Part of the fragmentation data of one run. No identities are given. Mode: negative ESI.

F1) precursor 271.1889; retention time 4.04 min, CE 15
{"moz": [139.074,149.060,150.065,153.087,165.047,177.004,193.049,193.088,196.053,208.173], "abundance": [4143,4213,2285,2071,3142,2285,9999,2142,4284,2285]}

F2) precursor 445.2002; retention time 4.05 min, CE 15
{"moz": [85.031,113.024,131.036,193.033,207.176,251.160,269.173,270.176,271.179,445.202], "abundance": [773,2379,620,1286,1029,730,9999,2109,803,2147]}

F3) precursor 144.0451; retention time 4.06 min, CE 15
{"moz": [82.647], "abundance": [9999]}

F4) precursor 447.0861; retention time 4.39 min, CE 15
{"moz": [113.023,119.048,151.004,174.955,177.020,271.058,273.050,287.066,401.173,447.085], "abundance": [2907,1573,3252,1499,1499,9999,1049,809,1004,3637]}

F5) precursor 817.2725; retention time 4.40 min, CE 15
{"moz": [85.029,177.127,243.096,396.032,397.134,397.148,458.975,638.066,694.871,817.268], "abundance": [5869,4021,4238,4021,4741,5151,4890,4238,4455,9999]}

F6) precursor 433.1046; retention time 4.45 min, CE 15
{"moz": [113.024,189.091,211.073,213.089,214.091,231.098,257.078,258.081,271.092,433.104], "abundance": [1348,6122,1703,9345,2226,2199,9999,2328,5234,2246]}

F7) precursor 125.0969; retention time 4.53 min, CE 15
{"moz": [84.745], "abundance": [9999]}

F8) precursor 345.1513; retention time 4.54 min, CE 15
{"moz": [53.897,134.061,135.040,149.022,149.094,265.106,277.065,280.814,329.108,342.139], "abundance": [4379,6752,3376,3506,9999,7660,3767,3767,8051,3376]}

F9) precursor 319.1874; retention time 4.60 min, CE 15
{"moz": [178.019,179.048,213.846,228.076,228.090,228.871,243.103,247.856,274.158,319.190], "abundance": [1570,1532,1570,1794,1345,1457,1869,1606,1457,9999]}

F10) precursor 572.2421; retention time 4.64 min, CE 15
{"moz": [96.960,174.053,178.055,196.036,219.203,264.023,371.998,439.084,529.177,572.244], "abundance": [594,609,413,840,365,500,341,463,555,9999]}

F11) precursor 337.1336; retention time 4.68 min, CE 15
{"moz": [109.041,127.051,128.035,140.106,145.061,207.149,225.161,251.137,269.148,270.151], "abundance": [1174,2785,763,997,4870,2805,602,774,9999,1471]}

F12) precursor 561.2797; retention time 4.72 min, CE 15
{"moz": [127.051,145.062,207.148,251.137,269.148,270.151,319.188,320.191,495.215,561.281], "abundance": [1158,2084,1102,889,9999,1415,9213,1315,1756,2453]}

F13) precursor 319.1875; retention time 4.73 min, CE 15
{"moz": [177.017,179.141,201.055,215.074,219.174,255.175,274.189,275.200,276.204,319.187], "abundance": [83,96,220,110,154,166,166,733,245,9999]}

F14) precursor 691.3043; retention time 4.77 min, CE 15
{"moz": [345.151,346.154,347.156], "abundance": [9999,1398,206]}

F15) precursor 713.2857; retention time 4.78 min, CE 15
{"moz": [113.024,345.151,346.154,347.157,713.285], "abundance": [298,9047,1244,204,9999]}

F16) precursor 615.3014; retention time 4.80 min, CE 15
{"moz": [113.025,127.051,145.062,269.148,270.153,345.151,346.151,346.157,347.156,413.133], "abundance": [632,270,612,2293,376,9999,647,848,376,521]}

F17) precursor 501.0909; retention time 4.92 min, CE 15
{"moz": [189.091,190.094,211.072,213.089,214.091,231.099,257.078,258.080,258.085,433.105], "abundance": [3452,780,1898,7167,1863,1394,9999,1931,972,4145]}

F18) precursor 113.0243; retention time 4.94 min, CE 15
{"moz": [99.926], "abundance": [9999]}

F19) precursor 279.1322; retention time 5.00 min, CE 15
{"moz": [108.045,109.049,128.072,158.069,177.090,189.089,197.063,199.057,203.068,237.121], "abundance": [9999,3466,2031,2688,2568,2330,2210,2031,2031,4541]}

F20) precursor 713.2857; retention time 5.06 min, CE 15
{"moz": [113.024,345.151,346.155,713.285], "abundance": [262,9682,1499,9999]}

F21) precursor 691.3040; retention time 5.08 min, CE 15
{"moz": [113.024,345.151,346.155,347.158], "abundance": [200,9999,1837,227]}

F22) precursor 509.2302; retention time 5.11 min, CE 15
{"moz": [85.028,113.024,114.026,145.084,175.023,287.200,333.204,334.200,334.208,509.227], "abundance": [1230,4087,624,589,929,745,9999,608,2076,3608]}

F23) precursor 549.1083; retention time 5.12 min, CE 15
{"moz": [113.024,139.002,306.050,311.165,345.152,346.152,347.170,413.134,413.143,499.458], "abundance": [2256,1176,1176,1661,9999,4384,1045,2355,2961,989]}

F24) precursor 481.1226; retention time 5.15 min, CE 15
{"moz": [260.851,345.151,347.165,353.851,389.187,409.050,413.143,417.201,423.328,451.837], "abundance": [2257,9999,2529,1828,3618,1634,1833,1595,1789,2607]}

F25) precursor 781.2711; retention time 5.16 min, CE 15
{"moz": [294.046,305.750,402.912,470.958,526.113,549.120,647.082,715.090,715.170,720.307], "abundance": [3903,2739,2466,2534,3562,9999,2192,2261,2944,2739]}

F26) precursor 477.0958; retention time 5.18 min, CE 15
{"moz": [113.024,164.011,199.039,201.017,242.055,257.081,286.046,301.068,302.072,477.100], "abundance": [838,850,712,490,574,494,776,9999,1352,717]}

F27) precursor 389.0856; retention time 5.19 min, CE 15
{"moz": [167.034,180.042,217.086,218.093,233.080,235.095,248.103,263.128,307.115,389.086], "abundance": [3335,6176,1048,1286,1438,5327,2477,1608,1147,9999]}

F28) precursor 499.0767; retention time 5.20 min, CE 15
{"moz": [151.003,213.090,265.011,285.034,301.068,308.025,323.051,324.051,430.190,499.080], "abundance": [1970,672,1178,878,4316,1380,5317,1285,766,9999]}

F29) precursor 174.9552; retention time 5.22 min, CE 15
{"moz": [86.975,122.067,163.010], "abundance": [7309,9999,6152]}

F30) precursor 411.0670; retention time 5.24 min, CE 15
{"moz": [232.073,234.089,247.094,262.119,301.066,315.081,316.091,329.098,345.152,411.066], "abundance": [2558,4890,3442,2690,2407,2851,2439,9926,2522,9999]}

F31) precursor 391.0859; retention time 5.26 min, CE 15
{"moz": [79.957,167.034,180.043,181.045,216.066,235.091,236.097,271.099,286.789,391.081], "abundance": [6175,5000,8954,9999,5595,6191,6567,5073,7089,7783]}

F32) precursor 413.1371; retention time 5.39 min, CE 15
{"moz": [85.029,99.010,113.023,205.052,265.106,316.710,345.151,346.150,346.159], "abundance": [563,288,449,294,240,226,9999,746,1289]}

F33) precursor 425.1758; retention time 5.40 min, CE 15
{"moz": [149.061,150.066,151.075,204.113,218.130,219.137,220.141,263.126,264.127,425.174], "abundance": [1310,857,994,886,2495,9999,2964,5185,894,4724]}

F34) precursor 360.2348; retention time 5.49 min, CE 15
{"moz": [113.099,163.049,228.937,248.080,284.086,288.084,293.022,295.113,316.869,360.236], "abundance": [4155,6650,4155,9999,4025,3767,3767,4545,5063,5712]}

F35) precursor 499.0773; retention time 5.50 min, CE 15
{"moz": [107.013,151.003,285.038,286.045,301.068,302.071,308.028,323.050,324.053,499.077], "abundance": [578,2043,884,576,5981,787,2993,9999,1655,7035]}

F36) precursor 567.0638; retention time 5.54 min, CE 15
{"moz": [216.103,227.029,301.069,323.048,323.056,324.055,424.654,443.159,499.079,500.083], "abundance": [3967,3327,8637,9999,4333,4287,5756,3134,9691,4733]}

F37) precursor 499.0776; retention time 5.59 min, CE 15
{"moz": [113.024,151.004,242.055,301.070,302.077,308.027,310.254,323.050,324.053,499.077], "abundance": [795,1633,999,8788,1418,3169,1031,8593,1815,9999]}

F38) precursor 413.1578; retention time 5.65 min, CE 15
{"moz": [96.960,413.158], "abundance": [98,9999]}

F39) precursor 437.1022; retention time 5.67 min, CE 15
{"moz": [93.035,171.079,187.076,217.089,219.138,221.078,262.076,263.126,269.004,324.860], "abundance": [3125,2812,2759,4772,2440,9999,2280,4826,2334,2971]}

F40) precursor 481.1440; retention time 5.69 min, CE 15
{"moz": [187.006,235.854,263.102,272.126,307.094,413.158,414.153,414.163,439.096,481.149], "abundance": [662,662,859,5795,1150,9999,936,2269,882,961]}

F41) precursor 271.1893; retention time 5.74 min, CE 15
{"moz": [124.009,127.112,149.064,161.024,163.040,168.006,178.062,187.040,194.080,271.188], "abundance": [2217,1597,1817,2837,3991,1640,1597,1863,1507,9999]}

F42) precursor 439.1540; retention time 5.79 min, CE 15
{"moz": [85.029,113.024,149.060,150.067,218.130,219.137,220.141,262.119,263.126,439.154], "abundance": [568,1272,1505,461,1971,6000,870,1188,2212,9999]}

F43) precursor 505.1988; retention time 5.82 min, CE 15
{"moz": [73.030,85.029,113.024,265.055,327.028,329.093,369.113,461.138,480.818,505.198], "abundance": [265,697,312,194,197,197,299,392,176,9999]}

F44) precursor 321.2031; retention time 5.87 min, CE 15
{"moz": [182.038,188.012,199.037,201.057,207.100,217.090,257.175,263.093,307.207,321.201], "abundance": [3042,1753,2165,1907,2010,1495,3506,2113,2217,9999]}

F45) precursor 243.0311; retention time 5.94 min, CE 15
{"moz": [93.035,121.030,122.037,130.970,147.043,148.053,149.057,163.076,208.867,243.032], "abundance": [361,847,460,402,1899,9999,1296,2178,353,679]}

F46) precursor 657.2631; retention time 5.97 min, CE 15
{"moz": [162.019,239.127,298.091,304.199,384.175,398.090,526.926,533.701,544.136,573.900], "abundance": [8598,9120,9999,8070,8070,7543,7719,8944,8246,7719]}

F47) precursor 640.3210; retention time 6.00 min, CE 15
{"moz": [85.028,113.023,376.249,451.860,464.294,465.294,480.296,506.303,578.321,640.319], "abundance": [133,289,131,155,2390,532,150,276,184,9999]}

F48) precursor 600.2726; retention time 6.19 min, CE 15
{"moz": [96.960,600.273], "abundance": [549,9999]}

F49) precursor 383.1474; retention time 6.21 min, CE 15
{"moz": [96.960,205.051,207.096,211.135,211.169,303.163,315.698,343.171,375.420,383.147], "abundance": [2461,200,184,267,197,216,254,206,190,9999]}

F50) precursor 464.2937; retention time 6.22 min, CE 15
{"moz": [85.029,113.022,234.084,275.146,275.152,276.153,290.175,317.088,421.251,464.293], "abundance": [1141,1512,1067,1532,2261,2179,1691,1394,934,9999]}

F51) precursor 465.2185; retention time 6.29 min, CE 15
{"moz": [63.962,177.127,178.128,185.058,218.080,223.090,243.099,244.101,353.716,465.219], "abundance": [742,2737,476,1997,445,400,5351,876,559,9999]}

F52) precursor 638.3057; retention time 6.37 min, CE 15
{"moz": [213.087,231.033,257.080,462.279,463.181,463.279,464.280,504.287,576.305,638.306], "abundance": [152,188,215,2278,155,1042,195,195,211,9999]}

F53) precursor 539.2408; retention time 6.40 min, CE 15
{"moz": [85.030,113.024,247.168,305.209,333.203,334.207,345.202,539.240], "abundance": [103,138,229,104,726,176,100,9999]}

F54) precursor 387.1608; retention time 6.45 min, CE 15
{"moz": [85.030,96.958,98.956,99.010,113.026,125.098,143.108,157.013,213.149,387.157], "abundance": [5841,5792,5937,5937,7056,7366,7568,6952,7149,9999]}

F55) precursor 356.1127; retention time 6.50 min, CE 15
{"moz": [122.038,135.045,191.069,227.109,273.130,276.158,277.162,278.164,356.113], "abundance": [289,1092,307,282,327,9999,1531,226,4812]}

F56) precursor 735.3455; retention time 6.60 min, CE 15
{"moz": [403.153,409.187,411.163,471.189,479.223,640.312,640.323,681.683,689.246,693.233], "abundance": [2683,4450,4572,2683,9999,8593,3191,4816,4023,2900]}

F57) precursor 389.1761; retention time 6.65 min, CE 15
{"moz": [113.024,213.093,213.148,215.165,216.168,321.203,322.205,345.125,373.182,389.175], "abundance": [2173,1188,2876,4995,830,9999,4199,1072,1222,4582]}

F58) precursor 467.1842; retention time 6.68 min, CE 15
{"moz": [85.029,113.024,122.037,135.045,247.167,290.149,291.157,292.160,405.187,467.185], "abundance": [1149,1756,1076,1372,3213,2658,9276,1526,1111,9999]}

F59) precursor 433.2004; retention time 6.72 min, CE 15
{"moz": [113.027,123.044,145.103,147.045,152.984,201.156,246.079,261.147,298.918,390.111], "abundance": [5000,5580,5346,6513,4650,5000,4882,5580,5346,9999]}

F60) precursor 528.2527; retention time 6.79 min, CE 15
{"moz": [96.960,353.224,373.268,430.289,446.283,447.287,448.289,461.249,484.268,528.251], "abundance": [420,149,137,302,1485,3532,1404,175,243,9999]}

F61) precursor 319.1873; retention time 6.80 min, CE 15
{"moz": [96.961,99.928,191.105,241.121,243.064,259.130,260.157,261.075,274.141,319.189], "abundance": [3022,1511,1420,2839,3711,2519,2380,1511,2610,9999]}

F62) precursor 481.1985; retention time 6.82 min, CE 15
{"moz": [85.029,113.024,136.053,149.060,261.184,304.165,305.172,306.176,419.200,481.199], "abundance": [828,1413,2766,1827,2170,2771,7553,1471,973,9999]}

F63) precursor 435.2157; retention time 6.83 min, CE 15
{"moz": [141.128,213.185,241.178,259.188,260.190,261.144,263.161,391.243,417.205,435.215], "abundance": [289,342,759,2727,407,251,212,726,239,9999]}

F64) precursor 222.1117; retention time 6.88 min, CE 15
{"moz": [121.101,134.914,135.837,136.126,149.100,158.942,159.895,170.791,179.127,222.110], "abundance": [2076,1525,1557,1590,1622,1590,1330,1493,1525,9999]}

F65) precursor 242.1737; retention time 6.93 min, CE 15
{"moz": [96.961,148.051,149.906,167.073,179.145,190.028,208.868,221.050,223.132,227.096], "abundance": [5898,5385,6152,6923,4357,4870,9999,5385,5385,5385]}

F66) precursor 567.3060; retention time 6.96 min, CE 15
{"moz": [113.023,189.972,317.207,391.280,392.285,505.308,506.311,549.297,550.298,567.306], "abundance": [183,188,87,658,138,548,176,172,101,9999]}

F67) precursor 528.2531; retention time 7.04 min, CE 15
{"moz": [74.026,96.959,386.301,448.299,449.303,450.304,528.254], "abundance": [193,283,398,9071,3134,511,9999]}

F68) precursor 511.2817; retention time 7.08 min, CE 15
{"moz": [116.930,193.035,333.200,334.208,335.208,335.220,446.283,465.248,469.219,511.284], "abundance": [1256,1318,3027,9999,1557,1520,6933,2256,7475,2462]}

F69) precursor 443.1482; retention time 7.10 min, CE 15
{"moz": [85.030,113.024,175.024,179.143,180.147,193.034,223.132,224.136,267.121,268.124], "abundance": [619,1227,370,2763,485,882,9999,1329,4631,871]}

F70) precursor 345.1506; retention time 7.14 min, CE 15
{"moz": [96.960,109.044,124.010,169.125,171.135,175.085,239.015,242.125,299.215,303.118], "abundance": [5312,2761,2617,9999,6005,2387,3310,2695,2927,3850]}

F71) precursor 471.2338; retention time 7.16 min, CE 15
{"moz": [96.960,405.260,471.234], "abundance": [821,79,9999]}

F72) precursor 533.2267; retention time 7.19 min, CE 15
{"moz": [113.024,192.928,259.131,264.000,399.196,410.108,465.169,465.240,533.221,533.233], "abundance": [881,881,702,1418,771,633,661,9999,947,1271]}

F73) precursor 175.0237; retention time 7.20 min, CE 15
{"moz": [86.977,153.893,159.890], "abundance": [9999,4545,7577]}

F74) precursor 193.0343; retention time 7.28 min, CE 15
{"moz": [137.028,148.922,159.892,160.014,161.888,176.895], "abundance": [1244,3933,9999,2588,846,5727]}

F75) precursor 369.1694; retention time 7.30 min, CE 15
{"moz": [96.960,98.956,195.138,369.170], "abundance": [1363,71,97,9999]}

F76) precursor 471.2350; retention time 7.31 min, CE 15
{"moz": [96.960,471.235], "abundance": [565,9999]}

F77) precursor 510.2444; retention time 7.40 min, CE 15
{"moz": [96.960,193.085,317.207,335.216,412.279,430.290,432.304,451.223,465.245,510.245], "abundance": [3069,1664,715,788,556,1539,788,629,603,9999]}

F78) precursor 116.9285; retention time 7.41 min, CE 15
{"moz": [87.866,99.925,100.095,100.926,116.928], "abundance": [457,9999,609,2406,3735]}

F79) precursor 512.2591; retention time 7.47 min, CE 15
{"moz": [96.961,219.137,290.210,335.219,336.223,337.233,446.286,447.088,469.284,512.261], "abundance": [927,654,696,927,696,1128,2810,696,618,9999]}

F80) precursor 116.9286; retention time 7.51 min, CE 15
{"moz": [99.926,99.931,100.927,116.929], "abundance": [9999,1366,1919,4282]}

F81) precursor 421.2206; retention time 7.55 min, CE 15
{"moz": [80.965,121.031,177.958,235.063,277.986,307.096,333.203,334.206,354.329,421.220], "abundance": [1979,890,781,630,740,795,1644,1020,767,9999]}

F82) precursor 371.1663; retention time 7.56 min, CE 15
{"moz": [115.006,119.048,161.061,197.152,199.005,207.135,229.139,259.104,307.160,325.184], "abundance": [9446,5928,7225,9999,5851,5744,5928,7965,7619,8150]}

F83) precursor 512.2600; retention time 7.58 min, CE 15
{"moz": [74.025,96.961,386.301,388.317,432.305,433.308,434.311,512.260], "abundance": [363,309,206,814,9999,3198,463,8603]}

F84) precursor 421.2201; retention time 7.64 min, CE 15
{"moz": [80.965,133.897,149.098,182.221,235.168,236.215,250.155,272.235,292.088,421.219], "abundance": [2097,476,405,452,604,583,619,506,399,9999]}

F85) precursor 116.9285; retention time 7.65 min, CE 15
{"moz": [99.926,99.964,100.076,100.093,100.925,116.926,116.929], "abundance": [9999,951,404,547,1783,1007,2076]}

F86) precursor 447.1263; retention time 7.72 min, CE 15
{"moz": [78.960,149.001,179.012,197.905,205.159,235.166,267.112,349.382,431.096,447.127], "abundance": [298,643,290,257,260,184,237,239,521,9999]}

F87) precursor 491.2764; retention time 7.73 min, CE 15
{"moz": [245.111,245.117,289.103,290.107,297.244,317.210,319.186,357.091,422.229,447.126], "abundance": [5761,2644,4885,1432,1621,1747,1537,2021,1339,9999]}

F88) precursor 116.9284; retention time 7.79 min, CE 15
{"moz": [52.073,85.892,99.925,99.994,100.928,100.945,101.923,101.932,116.928], "abundance": [467,467,9999,482,288,254,1024,512,3811]}

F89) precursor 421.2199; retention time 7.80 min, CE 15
{"moz": [80.964,174.860,227.128,232.106,317.168,374.241,375.175,375.243,376.246,421.220], "abundance": [714,330,787,343,391,9999,299,4455,391,5810]}

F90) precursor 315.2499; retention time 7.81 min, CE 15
{"moz": [99.082,141.128,169.160,197.155,273.791,295.227,297.239,300.162,313.232,315.250], "abundance": [310,169,329,242,192,228,521,210,256,9999]}

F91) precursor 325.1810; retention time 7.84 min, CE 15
{"moz": [119.050,135.047,170.004,170.813,183.011,184.018,185.006,197.029,199.008,325.181], "abundance": [567,240,426,236,9335,540,440,720,669,9999]}

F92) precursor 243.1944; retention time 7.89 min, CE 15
{"moz": [96.961,157.182,161.935,197.188,243.196], "abundance": [7019,7019,7954,8886,9999]}

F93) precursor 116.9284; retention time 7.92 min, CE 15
{"moz": [57.023,69.903,70.026,77.041,99.926,100.093,100.926,100.930,101.924,116.929], "abundance": [399,344,471,340,9999,507,1136,687,381,6811]}

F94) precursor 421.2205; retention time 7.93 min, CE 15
{"moz": [96.961,100.934,116.928,141.130,153.128,233.165,353.124,354.838,377.263,421.216], "abundance": [6274,5454,3364,3545,3454,3999,4636,3818,4909,9999]}

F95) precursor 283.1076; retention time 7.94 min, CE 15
{"moz": [100.932,183.008,251.046,252.050,253.185,267.077,267.161,268.082,269.091,283.106], "abundance": [401,269,1774,621,359,7138,282,2690,378,9999]}

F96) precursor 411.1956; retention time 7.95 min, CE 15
{"moz": [113.027,117.020,119.921,197.854,206.897,227.031,230.050,235.168,240.040,256.823], "abundance": [1428,884,703,1383,1769,1247,771,9999,680,657]}

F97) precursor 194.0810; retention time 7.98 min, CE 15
{"moz": [116.929,129.038,159.893,161.909,164.084,176.896,178.049,178.890,179.060,194.080], "abundance": [935,312,312,312,787,1450,839,371,1078,9999]}

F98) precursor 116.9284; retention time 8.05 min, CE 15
{"moz": [83.930,93.911,99.926,100.036,100.926,101.922,116.929], "abundance": [616,687,9999,806,2464,1232,6347]}

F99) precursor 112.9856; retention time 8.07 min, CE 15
{"moz": [97.930,99.925,99.928,99.983], "abundance": [1644,9999,2998,1463]}

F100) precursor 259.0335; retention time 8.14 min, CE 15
{"moz": [116.932,155.860,167.861,169.857,174.212,181.050,181.065,198.030], "abundance": [3725,5688,2744,9999,4118,9804,2942,3530]}

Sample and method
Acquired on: Waters SYNAPT G2-S
